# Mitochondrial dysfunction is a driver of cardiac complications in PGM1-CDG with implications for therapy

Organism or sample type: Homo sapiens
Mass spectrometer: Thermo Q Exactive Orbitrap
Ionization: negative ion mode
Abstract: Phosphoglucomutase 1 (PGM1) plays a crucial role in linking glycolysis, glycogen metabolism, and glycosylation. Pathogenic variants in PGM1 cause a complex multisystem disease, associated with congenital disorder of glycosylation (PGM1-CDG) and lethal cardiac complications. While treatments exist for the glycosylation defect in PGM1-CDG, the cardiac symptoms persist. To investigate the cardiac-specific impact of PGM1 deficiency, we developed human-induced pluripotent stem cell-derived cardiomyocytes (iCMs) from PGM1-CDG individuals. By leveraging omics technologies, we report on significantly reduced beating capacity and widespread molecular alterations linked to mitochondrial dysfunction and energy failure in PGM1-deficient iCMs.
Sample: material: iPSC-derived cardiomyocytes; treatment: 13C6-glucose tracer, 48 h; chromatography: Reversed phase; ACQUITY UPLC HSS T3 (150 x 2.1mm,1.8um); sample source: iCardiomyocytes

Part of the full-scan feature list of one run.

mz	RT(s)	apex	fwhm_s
96.970	512	1.4e7	8
196.092	512	5.2e5	41
136.892	513	9.8e6	10
127.874	514	4.1e6	29
70.946	514	7.8e6	10
139.043	514	2.5e6	8
163.840	515	8.9e6	17
72.943	515	8.7e6	15
129.871	515	2.5e6	28
186.887	515	2.1e6	2
131.866	515	1.0e6	27
180.860	515	5.0e5	29
164.839	515	4.6e6	26
166.837	515	1.3e6	27
116.929	516	1.6e7	3
141.017	516	1.0e7	5
132.946	516	4.1e6	9
136.892	517	1.5e7	4
186.887	517	2.0e6	3
166.835	517	1.9e6	27
129.869	517	1.5e6	28
218.090	519	1.2e6	29
163.840	519	9.1e6	12
165.837	519	9.0e6	9
115.921	519	8.8e6	6
162.843	519	6.0e6	26
167.834	519	2.9e6	31
212.928	519	1.1e6	15
188.882	520	5.6e5	31
72.943	521	1.0e7	3
195.811	522	5.0e6	12
72.943	522	1.0e7	3
245.043	522	1.6e6	5
132.946	523	7.4e6	6
251.063	523	1.4e6	5
248.053	523	7.4e5	5
146.028	523	5.3e5	11
70.946	524	1.1e7	3
164.838	524	1.2e6	27
165.837	525	7.6e6	5
72.943	525	1.1e7	9
132.946	525	1.0e7	2
214.114	526	6.0e5	21
317.128	526	5.5e5	5
195.811	526	8.3e6	5
78.959	526	5.7e6	6
308.098	526	9.4e5	5
225.840	527	2.1e6	19
227.838	527	1.3e6	18
135.895	528	9.2e6	13
265.042	528	2.8e6	18
399.948	528	1.7e6	22
189.864	528	1.4e6	23
401.945	528	1.3e6	19
188.866	528	1.1e6	29
165.051	528	4.9e5	5
174.947	528	5.6e5	10
134.943	529	8.2e6	4
363.019	529	1.2e6	14
78.959	530	1.7e7	10
197.895	530	1.2e6	6
196.895	531	1.1e7	6
390.900	531	4.8e6	7
158.925	531	8.6e5	9
156.991	531	7.4e5	6
447.818	531	5.1e5	9
488.877	532	2.0e6	6
586.855	532	1.0e6	6
72.943	532	8.5e6	2
608.837	532	6.7e5	9
135.895	533	1.2e7	6
132.900	533	5.4e6	14
148.053	533	2.5e6	2
153.869	533	2.0e6	24
191.020	533	1.3e6	10
510.860	533	1.2e6	10
155.866	533	1.2e6	26
195.811	533	9.5e6	11
138.890	533	9.9e5	12
150.890	533	5.7e5	17
134.943	534	1.4e7	7
72.943	534	1.3e7	2
122.907	534	1.6e6	6
140.918	534	9.7e5	7
116.035	534	9.3e5	5
98.967	534	8.8e5	33
173.057	534	7.3e5	4
152.002	534	6.9e5	5
160.842	534	6.3e5	20
162.839	534	6.3e5	20
176.894	534	6.2e5	5
146.046	534	1.4e7	5
148.053	534	7.0e6	4
149.056	534	3.5e6	5
151.063	534	1.9e6	5
231.803	534	1.5e6	9
233.800	534	1.3e6	9
233.803	534	7.9e5	9
232.799	534	6.9e5	9
224.843	534	5.1e5	27
